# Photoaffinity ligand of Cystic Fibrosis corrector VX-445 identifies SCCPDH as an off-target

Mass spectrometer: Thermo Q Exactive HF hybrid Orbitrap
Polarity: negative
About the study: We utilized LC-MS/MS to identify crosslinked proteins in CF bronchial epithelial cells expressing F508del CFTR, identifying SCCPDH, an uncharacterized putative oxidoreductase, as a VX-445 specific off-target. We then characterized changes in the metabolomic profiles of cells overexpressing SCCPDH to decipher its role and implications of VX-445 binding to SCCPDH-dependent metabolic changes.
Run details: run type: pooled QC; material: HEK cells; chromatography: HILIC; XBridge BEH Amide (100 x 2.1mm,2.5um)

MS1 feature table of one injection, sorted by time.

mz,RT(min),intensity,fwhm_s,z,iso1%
116.920,6.59,6.2e4,36,-,-
136.891,6.59,5.0e4,23,-,-
99.926,6.60,1.9e5,2,-,-
98.939,6.60,6.3e4,21,-,-
514.673,6.60,3.9e4,6,1,22
235.926,6.61,1.8e5,52,-,-
134.894,6.64,1.5e5,31,-,-
145.923,6.64,5.4e4,41,-,-
129.975,6.64,4.3e4,39,-,-
101.934,6.65,1.4e5,7,-,-
98.939,6.65,5.8e4,25,-,-
211.001,6.65,7.0e4,10,-,-
101.933,6.68,1.3e5,3,-,-
132.867,6.69,4.5e4,39,-,-
261.073,6.69,3.2e4,5,-,-
146.938,6.71,4.6e4,46,-,-
101.933,6.72,1.2e5,1,-,-
102.932,6.73,3.7e4,43,-,-
207.931,6.73,3.2e4,41,-,-
101.933,6.76,1.3e5,2,-,-
469.781,6.76,4.6e4,45,-,-
99.926,6.78,2.0e5,11,1,4
101.933,6.78,1.3e5,4,-,-
190.928,6.79,7.9e4,40,-,-
303.084,6.83,1.2e5,5,1,17
325.066,6.84,4.2e4,4,1,17
146.965,6.85,5.4e4,20,-,-
101.933,6.86,1.3e5,11,-,-
118.923,6.86,8.0e4,22,-,-
198.049,6.89,2.1e5,6,-,-
215.040,6.89,4.3e4,3,-,-
351.101,6.90,4.4e4,3,-,-
436.165,6.90,4.4e4,4,-,-
99.926,6.91,2.0e5,3,-,-
229.987,6.91,4.0e4,11,-,-
99.926,6.92,1.9e5,3,-,-
173.926,6.92,1.9e5,5,-,-
112.051,6.92,7.7e4,2,-,-
545.253,6.92,3.7e4,6,-,-
314.043,6.92,3.6e4,5,-,-
676.324,6.93,3.5e4,6,-,-
171.946,6.95,1.7e5,8,-,-
654.342,6.95,7.7e4,7,-,-
392.202,6.96,8.3e4,6,-,-
107.025,6.96,6.3e4,130,-,-
523.271,6.96,4.1e4,7,-,-
110.984,6.97,1.6e5,1,-,-
261.064,6.97,4.1e4,7,-,-
261.132,6.98,1.6e5,7,-,-
131.065,6.98,1.5e5,8,1,12
112.051,6.98,1.6e5,3,-,-
207.937,6.98,5.9e4,5,-,-
170.962,6.98,5.4e4,5,-,-
785.412,6.98,4.6e4,6,-,-
131.058,6.99,4.1e4,6,-,-
226.083,7.00,1.1e5,5,-,-
124.007,7.00,5.8e4,5,-,-
152.996,7.00,3.4e4,13,-,-
339.008,7.00,3.2e4,89,-,-
112.051,7.00,1.8e5,3,1,6
89.044,7.00,1.6e5,3,-,-
242.984,7.00,4.4e4,4,-,-
170.987,7.00,4.2e4,16,-,-
132.867,7.01,4.4e4,5,-,-
274.974,7.01,5.8e4,6,-,-
105.019,7.02,5.0e4,7,-,-
88.043,7.02,4.9e4,7,-,-
317.007,7.02,4.6e4,8,-,-
138.970,7.02,3.4e4,4,-,-
242.055,7.02,7.4e4,4,-,-
373.124,7.02,5.4e4,4,-,-
176.997,7.02,3.8e4,10,-,-
635.264,7.03,5.1e4,4,1,25
185.006,7.03,4.8e4,7,-,-
526.176,7.03,3.1e4,4,-,-
187.941,7.04,2.3e5,7,-,-
220.988,7.04,5.1e4,6,-,-
349.013,7.04,3.7e4,9,-,-
115.003,7.04,3.2e4,7,-,-
368.161,7.04,3.2e4,4,-,-
209.004,7.04,3.1e4,13,-,-
134.894,7.05,1.3e5,3,-,-
485.117,7.05,5.4e4,3,-,-
188.981,7.05,4.7e4,7,-,-
273.017,7.05,3.5e4,10,-,-
423.008,7.05,3.5e4,16,-,-
112.051,7.05,1.4e5,5,-,-
264.037,7.05,9.2e4,5,-,-
232.931,7.05,8.7e4,7,-,-
399.009,7.05,3.5e4,9,-,-
265.929,7.05,6.0e4,7,-,-
267.010,7.05,5.3e4,7,-,-
191.019,7.05,4.2e4,6,-,-
299.016,7.06,3.5e4,9,-,-
287.052,7.06,1.6e5,6,1,14
92.996,7.06,1.1e5,10,-,-
349.084,7.07,2.2e5,4,1,13
360.072,7.07,6.4e4,6,-,-
597.111,7.07,4.5e4,3,-,-
217.013,7.07,4.3e4,7,-,-
